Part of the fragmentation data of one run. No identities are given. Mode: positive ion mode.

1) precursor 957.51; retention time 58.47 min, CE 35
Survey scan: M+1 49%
939.8071 30
938.9467 90
935.4907 52
931.7510 100
898.1697 29
897.0756 23
867.7336 26
844.5457 40
842.2849 84
828.7438 26
827.5865 19
826.6334 33
825.5517 43
813.1616 19
809.7488 28
799.5975 28
792.5097 24
764.8782 39
715.4827 30
712.5141 30
708.3828 22
706.1227 21
694.2170 18
668.6332 27
608.3077 29
572.6943 19
411.1376 42
351.3849 21

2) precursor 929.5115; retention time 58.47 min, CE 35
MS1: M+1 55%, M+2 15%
917.2989 31
914.4197 52
912.5748 89
911.4557 76
909.8199 68
906.7385 36
903.4688 37
893.9796 34
885.2397 46
880.2303 73
879.2549 38
872.6663 78
829.5762 40
823.6516 35
813.6108 100
774.7852 38
747.6462 38
735.2060 71
732.7944 45
722.9432 38
719.0121 36
696.8211 37
651.2531 38
602.4741 36
601.4497 32
600.4507 39
599.3907 36
473.3973 39

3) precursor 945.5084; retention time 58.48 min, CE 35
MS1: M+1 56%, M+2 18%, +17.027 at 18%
927.4652 10
892.3793 15
885.2646 9
879.6994 34
870.5416 6
860.0363 9
857.5617 7
830.6397 5
828.5085 17
823.6079 9
822.9222 100
814.4688 13
813.6745 8
775.3763 7
768.6297 6
766.6159 23
760.0339 6
710.2230 24
653.4921 10
615.4434 14
612.2105 11
597.5845 16
588.4630 9
568.2089 6
552.2148 9
487.2876 7
439.2020 14
325.8459 8

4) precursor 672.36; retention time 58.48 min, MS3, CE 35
644.3455 9
559.3439 100
460.2799 12
347.1569 4

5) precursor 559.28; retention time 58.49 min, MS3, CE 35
531.3491 10
460.2932 100
347.1266 7

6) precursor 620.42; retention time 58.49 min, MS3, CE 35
602.5102 6
592.3486 100
575.2740 47
521.1992 32
507.2617 53
501.4053 6
479.1699 8
473.3147 16
462.3855 4
445.2301 5
428.2860 4
394.2243 4
374.0991 4
360.2773 5

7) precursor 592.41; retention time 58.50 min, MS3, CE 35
575.2952 100
547.3373 13
521.2198 12
507.1896 4
493.2734 3
479.5773 3
462.2715 15
445.3734 3
428.4029 35
315.1456 9

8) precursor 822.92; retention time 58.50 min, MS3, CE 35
809.1204 100
794.8864 44
793.4973 25
766.1854 35
701.0491 49
627.1533 19
594.3466 38

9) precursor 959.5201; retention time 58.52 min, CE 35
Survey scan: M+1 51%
943.1511 15
941.9432 98
921.8122 100
899.4248 34
846.9598 88
841.6389 21
830.7905 45
827.3793 68
813.6553 18
812.6727 28
800.5780 70
793.1262 19
741.0268 72
715.4273 30
714.7707 22
699.5845 21
675.6855 17
665.7496 15
630.5245 14
610.5496 28
607.2434 13
600.3268 12
552.5551 13
528.3887 16
513.8402 14
439.0389 16
413.3973 15
396.4839 25

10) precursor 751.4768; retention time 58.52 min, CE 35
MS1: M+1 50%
733.4495 14
620.3276 100
592.4022 18
575.2526 6
521.2403 16
507.1733 10
493.2463 6
473.2505 4
374.2119 5

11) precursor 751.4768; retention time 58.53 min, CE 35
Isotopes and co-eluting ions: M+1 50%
734.4736 16
733.3983 4
621.3190 100
620.3098 34
593.4092 21
592.3465 8
576.3798 5
522.3464 14
521.3842 5
508.2542 8
494.3098 4
492.8557 4
474.3726 4
374.2009 3

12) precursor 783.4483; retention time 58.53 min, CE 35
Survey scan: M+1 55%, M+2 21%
770.5621 5
766.8425 11
766.0466 14
741.2344 9
690.2023 5
678.4148 5
653.4011 15
652.4584 13
634.6635 5
626.7593 5
625.6926 5
619.5432 12
618.4930 9
558.1053 8
557.2473 8
522.3099 58
521.1661 100
494.3773 52
493.3772 45
490.5900 6
410.5003 24
409.0903 23
408.1136 15
375.2392 7
374.1470 16
363.3539 9
329.0264 9
263.2476 19

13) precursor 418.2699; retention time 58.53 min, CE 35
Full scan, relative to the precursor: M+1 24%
400.2144 7
305.2594 6
287.0915 100
259.2142 22
253.0387 22
225.2061 6

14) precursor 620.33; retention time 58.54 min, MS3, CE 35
602.4350 10
592.3760 100
575.3004 67
547.1888 8
535.3981 5
521.2757 31
507.2584 58
493.2467 5
473.3056 28
462.3651 8
445.1352 5
428.1677 6
374.2771 5
360.2100 4
247.0862 3

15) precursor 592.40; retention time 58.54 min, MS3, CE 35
575.3795 100
547.3161 13
521.2012 9
507.1642 7
473.4822 6
462.3479 8
428.3127 12
388.4194 4
374.3175 4
329.0447 12

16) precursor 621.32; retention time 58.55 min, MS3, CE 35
603.2349 3
602.4118 4
593.2412 100
576.3699 58
574.9059 3
567.0933 4
522.2924 21
521.3829 4
508.2433 46
507.1183 17
474.2803 13
473.3138 15
472.6318 5
446.4589 4
445.3490 3
428.3328 4
371.6795 3
361.0695 5
279.4566 5
247.1747 3

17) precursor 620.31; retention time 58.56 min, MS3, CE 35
602.4387 3
592.4264 100
591.8081 7
575.2910 41
547.2942 4
535.2477 3
521.3939 15
507.3401 50
501.5845 9
493.4142 6
479.3892 4
473.3352 11
462.1032 11
445.6239 4
428.6171 4
394.0941 4
374.3351 6

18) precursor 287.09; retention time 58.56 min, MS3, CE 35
259.1467 100

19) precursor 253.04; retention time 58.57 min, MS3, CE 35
225.2027 100

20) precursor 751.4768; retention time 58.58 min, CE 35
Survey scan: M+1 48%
733.4681 12
620.3373 100
592.4367 20
575.2913 5
521.2513 16
507.1256 11
493.3462 7
473.2857 4
374.0591 4

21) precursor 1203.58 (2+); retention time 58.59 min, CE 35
1996.6107 6
1995.6614 4
1994.6532 5
1991.0277 47
1980.8077 13
1979.2699 40
1977.7791 100
1964.9783 25
1961.8693 6
1959.2908 9
1958.0148 19
1956.5588 18
1954.4807 4
1951.5377 16
1935.8083 19
1930.9305 17
1894.4784 5
1891.2429 7
1887.1917 12
1874.3147 9
1864.4952 5
1863.0823 20
1853.5441 4
1823.6727 4
1797.0411 8
1177.6741 5
1090.4719 5
1056.9258 4

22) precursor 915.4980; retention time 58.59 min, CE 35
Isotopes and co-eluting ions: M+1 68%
897.4306 100
878.2374 71
873.4742 23
850.0007 15
826.2474 33
802.5649 25
801.5316 14
786.6576 26
784.5616 55
749.9299 46
737.0370 16
733.9301 40
730.7885 22
706.4312 37
688.2996 40
661.8556 44
653.5689 22
646.4680 28
643.4960 27
636.5298 32
625.1973 24
610.2424 27
603.7355 25
597.6093 23
523.3350 36
491.4992 24
417.4254 25
303.2754 17

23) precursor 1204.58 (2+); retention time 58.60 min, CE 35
1998.5696 24
1991.6136 14
1989.1544 100
1978.9728 15
1976.2439 8
1973.3284 7
1971.6981 8
1970.8939 13
1965.8807 50
1963.0134 11
1955.2096 38
1951.1779 37
1950.1178 8
1948.8488 16
1947.7963 7
1941.4373 20
1939.9193 8
1937.9993 5
1937.1688 5
1910.7045 21
1884.2913 10
1879.5149 19
1871.3552 13
1608.7767 15
1387.5146 8
1135.1646 7
1021.6954 5
989.6602 6

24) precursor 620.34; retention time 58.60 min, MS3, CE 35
602.1642 8
592.3571 100
575.3114 43
521.2597 25
507.2695 38
493.1343 5
479.2255 7
473.2057 20
428.1527 5
359.9512 4

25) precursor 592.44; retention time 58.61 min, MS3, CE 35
575.3011 100
547.3079 5
521.3897 11
507.1363 11
479.2938 7
472.8848 4
428.8140 5
428.1581 16

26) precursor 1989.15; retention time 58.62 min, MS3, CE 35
1984.2031 21
1982.6958 33
1980.8716 9
1980.1172 12
1972.5354 19
1964.5271 3
1959.9741 3
1957.0547 5
1953.3140 15
1947.0596 6
1941.6523 9
1940.4587 10
1937.9780 12
1933.4092 100
1930.6826 4
1923.5132 29
1922.6711 3
1906.1155 5
1897.7334 7
1826.2524 3

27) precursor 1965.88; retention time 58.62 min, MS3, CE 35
1962.3831 29
1955.8037 3
1951.9226 4
1947.4058 3
1938.8193 62
1917.9128 7
1916.3318 20
1912.9421 9
1912.2920 7
1906.1135 6
1901.7390 100
1873.0576 3
1841.3201 18
1830.9214 7

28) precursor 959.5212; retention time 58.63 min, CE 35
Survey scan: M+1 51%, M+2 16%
941.6072 33
940.5192 17
924.7148 16
904.6434 15
896.9556 19
894.5981 25
889.2612 16
876.4833 18
870.8777 21
857.4581 14
843.9570 15
832.0410 28
829.6978 36
828.6313 94
827.5554 67
812.6839 20
811.7499 100
810.4503 23
809.5891 25
793.4828 31
792.6512 19
750.7873 12
728.8525 29
723.4363 21
680.3939 18
671.5160 19
629.3774 17
613.6222 12

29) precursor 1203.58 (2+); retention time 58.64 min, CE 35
1996.6077 4
1995.3655 7
1991.7804 9
1991.1510 8
1989.3522 4
1987.1364 100
1981.3231 7
1979.6749 8
1978.3995 5
1977.4161 9
1976.4709 12
1974.3607 50
1969.7473 24
1968.1364 12
1958.6892 29
1951.4220 4
1939.2872 13
1936.2332 37
1919.7869 4
1917.4176 8
1854.3063 6
1816.4846 6
1791.1527 4

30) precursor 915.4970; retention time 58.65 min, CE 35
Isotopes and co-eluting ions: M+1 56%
902.0903 59
899.7939 42
897.2347 80
882.6315 100
855.3641 33
854.0930 94
826.3921 39
808.0950 66
800.5240 28
784.3521 54
783.1270 35
764.0316 63
757.4822 34
750.4667 67
749.6223 77
714.2023 50
699.5026 43
683.7641 39
670.3009 28
668.3616 36
637.6561 53
636.2523 70
619.2903 27
598.5020 52
480.3873 69
439.3270 34
420.8142 41
335.1808 31

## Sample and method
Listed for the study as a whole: food metagenome, blank sample
Mass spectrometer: LTQ-FT (Thermo Fisher Scientific)
This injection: organism: food metagenome; food: Natto
Study: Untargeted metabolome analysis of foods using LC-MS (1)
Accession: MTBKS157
